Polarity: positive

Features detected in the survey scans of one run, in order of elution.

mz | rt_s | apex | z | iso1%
729.581 | 818 | 5.1e0 | - | -
158.973 | 819 | 1.7e1 | - | -
282.296 | 820 | 1.9e1 | - | -
224.002 | 820 | 1.6e1 | - | -
111.527 | 820 | 1.6e1 | - | -
149.939 | 821 | 1.7e1 | - | -
291.901 | 821 | 1.5e1 | - | -
119.964 | 821 | 1.1e1 | - | -
112.526 | 821 | 7.1e0 | - | -
715.221 | 822 | 7.1e0 | - | -
112.968 | 822 | 5.1e0 | - | -
187.939 | 823 | 1.9e1 | - | -
244.898 | 823 | 1.0e1 | - | -
106.910 | 823 | 4.1e0 | - | -
135.978 | 824 | 1.9e1 | - | -
181.934 | 824 | 9.1e0 | - | -
298.114 | 824 | 6.1e0 | - | -
187.928 | 825 | 1.2e1 | - | -
584.493 | 825 | 5.1e0 | - | -
149.947 | 826 | 9.1e0 | - | -
133.938 | 826 | 6.5e0 | - | -
556.475 | 827 | 1.0e1 | - | -
153.968 | 827 | 6.1e0 | - | -
247.891 | 827 | 5.1e0 | - | -
137.975 | 828 | 1.1e1 | - | -
747.595 | 829 | 2.7e1 | - | -
760.625 | 829 | 1.6e1 | - | -
149.030 | 829 | 1.1e1 | - | -
250.888 | 829 | 9.4e0 | - | -
103.972 | 829 | 7.1e0 | - | -
927.290 | 829 | 6.1e0 | - | -
526.457 | 830 | 2.7e1 | - | -
241.904 | 830 | 1.6e1 | - | -
571.486 | 830 | 1.4e1 | - | -
928.316 | 830 | 5.1e0 | - | -
531.433 | 831 | 4.1e0 | - | -
149.944 | 832 | 1.6e1 | - | -
158.979 | 832 | 1.4e1 | - | -
102.098 | 832 | 1.2e1 | - | -
673.562 | 832 | 9.1e0 | - | -
760.612 | 833 | 1.1e1 | - | -
392.303 | 833 | 4.0e0 | - | -
100.964 | 835 | 1.1e1 | - | -
641.504 | 835 | 1.1e1 | - | -
153.134 | 835 | 1.0e1 | - | -
106.913 | 835 | 9.1e0 | - | -
424.400 | 835 | 6.1e0 | - | -
452.427 | 836 | 7.1e0 | - | -
109.520 | 836 | 4.1e0 | - | -
133.981 | 837 | 2.4e1 | - | -
183.979 | 837 | 1.2e1 | - | -
729.590 | 837 | 1.1e1 | - | -
157.001 | 837 | 9.1e0 | - | -
102.131 | 838 | 6.1e0 | - | -
440.385 | 838 | 6.1e0 | - | -
245.894 | 839 | 2.0e1 | - | -
672.554 | 839 | 1.3e1 | - | -
615.511 | 840 | 2.4e1 | 1 | 39
313.923 | 840 | 1.0e1 | - | -
128.039 | 840 | 1.0e1 | - | -
174.964 | 841 | 5.8e0 | - | -
149.946 | 842 | 1.5e1 | - | -
113.020 | 842 | 1.1e1 | - | -
144.986 | 842 | 1.0e1 | - | -
112.525 | 842 | 7.1e0 | - | -
482.432 | 843 | 2.0e1 | - | -
186.992 | 843 | 2.0e1 | - | -
597.493 | 843 | 1.0e1 | - | -
527.471 | 844 | 2.1e1 | - | -
553.464 | 844 | 1.6e1 | - | -
119.961 | 844 | 8.1e0 | - | -
352.335 | 844 | 6.1e0 | - | -
114.980 | 844 | 4.1e0 | - | -
135.979 | 845 | 1.4e1 | - | -
297.099 | 846 | 2.8e1 | - | -
391.308 | 846 | 1.0e1 | - | -
267.282 | 846 | 6.1e0 | - | -
100.967 | 847 | 1.7e1 | - | -
438.396 | 847 | 1.6e1 | - | -
509.436 | 847 | 1.6e1 | - | -
291.905 | 847 | 8.1e0 | - | -
482.436 | 848 | 3.3e1 | - | -
447.145 | 848 | 2.6e1 | - | -
371.121 | 848 | 1.8e1 | - | -
540.478 | 848 | 1.4e1 | - | -
774.642 | 848 | 1.1e1 | - | -
751.584 | 848 | 9.1e0 | - | -
284.936 | 848 | 7.1e0 | - | -
496.447 | 849 | 1.4e1 | - | -
172.988 | 849 | 5.3e0 | - | -
685.537 | 850 | 1.1e1 | - | -
454.396 | 850 | 6.1e0 | - | -
766.570 | 850 | 3.0e0 | - | -
153.139 | 851 | 1.2e1 | - | -
252.871 | 851 | 1.0e1 | - | -
102.513 | 851 | 9.1e0 | - | -
439.402 | 851 | 6.1e0 | - | -
111.525 | 852 | 1.7e1 | - | -
716.585 | 852 | 1.5e1 | 1 | 73
183.972 | 852 | 1.5e1 | - | -
408.394 | 852 | 1.3e1 | - | -
352.346 | 852 | 1.2e1 | - | -
483.441 | 852 | 1.1e1 | - | -
154.973 | 853 | 8.1e0 | - | -
102.095 | 853 | 6.1e0 | - | -
185.932 | 854 | 7.1e0 | - | -
927.282 | 854 | 5.1e0 | - | -
1925.452 | 854 | 4.1e0 | - | -
141.006 | 855 | 2.9e1 | - | -
377.353 | 855 | 9.1e0 | - | -
313.918 | 856 | 9.0e0 | - | -
641.511 | 857 | 1.2e1 | - | -
510.460 | 857 | 7.5e0 | - | -
338.367 | 857 | 7.1e0 | - | -
100.286 | 857 | 4.1e0 | - | -
297.101 | 858 | 1.8e1 | - | -
615.528 | 859 | 2.3e1 | - | -
133.982 | 859 | 2.2e1 | - | -
135.982 | 859 | 1.0e1 | - | -
158.970 | 859 | 7.1e0 | - | -
102.969 | 859 | 5.1e0 | - | -
141.990 | 860 | 1.4e1 | - | -
527.457 | 861 | 1.5e1 | - | -
421.370 | 861 | 7.1e0 | - | -
124.970 | 861 | 6.1e0 | - | -
187.940 | 862 | 1.0e1 | - | -
540.467 | 863 | 1.1e1 | - | -
113.971 | 864 | 1.9e1 | - | -
553.472 | 864 | 8.8e0 | - | -
541.484 | 864 | 6.1e0 | - | -
137.970 | 865 | 9.1e0 | - | -
378.367 | 865 | 6.1e0 | - | -
496.445 | 866 | 1.9e1 | - | -
410.377 | 866 | 1.1e1 | - | -
184.929 | 866 | 7.9e0 | - | -
536.210 | 866 | 6.1e0 | - | -
760.632 | 867 | 9.1e0 | - | -
103.964 | 867 | 8.1e0 | - | -
452.411 | 868 | 1.9e1 | - | -
183.972 | 868 | 1.1e1 | - | -
291.279 | 868 | 4.1e0 | - | -
702.566 | 869 | 3.3e1 | - | -
184.997 | 869 | 3.2e1 | - | -
187.934 | 869 | 1.0e1 | - | -
244.899 | 869 | 1.0e1 | - | -
112.522 | 869 | 8.1e0 | - | -
267.281 | 869 | 5.1e0 | - | -
109.520 | 869 | 5.1e0 | - | -
702.580 | 870 | 3.0e1 | 1 | 53
139.995 | 870 | 2.1e1 | - | -
128.036 | 870 | 7.1e0 | - | -
313.927 | 870 | 7.1e0 | - | -
526.458 | 871 | 2.8e1 | - | -
716.600 | 871 | 1.1e1 | - | -
153.139 | 871 | 9.1e0 | - | -
185.936 | 871 | 6.1e0 | - | -
333.317 | 871 | 5.1e0 | - | -
392.308 | 872 | 1.4e1 | - | -
369.196 | 872 | 8.1e0 | - | -
367.218 | 873 | 1.7e1 | - | -
281.067 | 873 | 1.0e1 | - | -
570.495 | 874 | 2.6e1 | 1 | 58
245.896 | 874 | 2.5e1 | - | -
106.910 | 874 | 7.1e0 | - | -
149.940 | 875 | 1.7e1 | - | -
615.525 | 875 | 1.3e1 | - | -
187.989 | 875 | 3.0e0 | - | -
133.983 | 876 | 2.2e1 | - | -
141.965 | 876 | 1.6e1 | - | -
527.467 | 876 | 1.3e1 | - | -
135.978 | 876 | 9.1e0 | - | -
454.387 | 876 | 8.7e0 | - | -
170.104 | 876 | 7.1e0 | - | -
791.636 | 876 | 6.1e0 | - | -
498.422 | 876 | 5.1e0 | - | -
138.989 | 877 | 3.4e1 | - | -
760.616 | 877 | 5.1e0 | - | -
141.004 | 878 | 2.5e1 | - | -
101.969 | 878 | 1.6e1 | - | -
172.998 | 878 | 7.1e0 | - | -
102.136 | 878 | 6.1e0 | - | -
526.465 | 879 | 2.6e1 | - | -
187.938 | 879 | 1.3e1 | - | -
449.390 | 879 | 8.8e0 | - | -
315.262 | 880 | 6.1e0 | - | -
391.823 | 880 | 3.0e0 | - | -
113.975 | 881 | 1.2e1 | - | -
103.968 | 881 | 8.1e0 | - | -
484.415 | 882 | 1.2e1 | - | -
153.143 | 882 | 6.4e0 | - | -
184.941 | 883 | 9.1e0 | - | -
149.031 | 884 | 1.5e1 | - | -
391.309 | 884 | 1.4e1 | - | -
438.406 | 884 | 1.1e1 | - | -
408.387 | 884 | 1.1e1 | - | -
703.593 | 884 | 8.1e0 | - | -
571.502 | 884 | 7.1e0 | - | -
472.457 | 884 | 7.1e0 | - | -
112.024 | 886 | 2.8e1 | - | -
570.486 | 887 | 3.1e1 | - | -
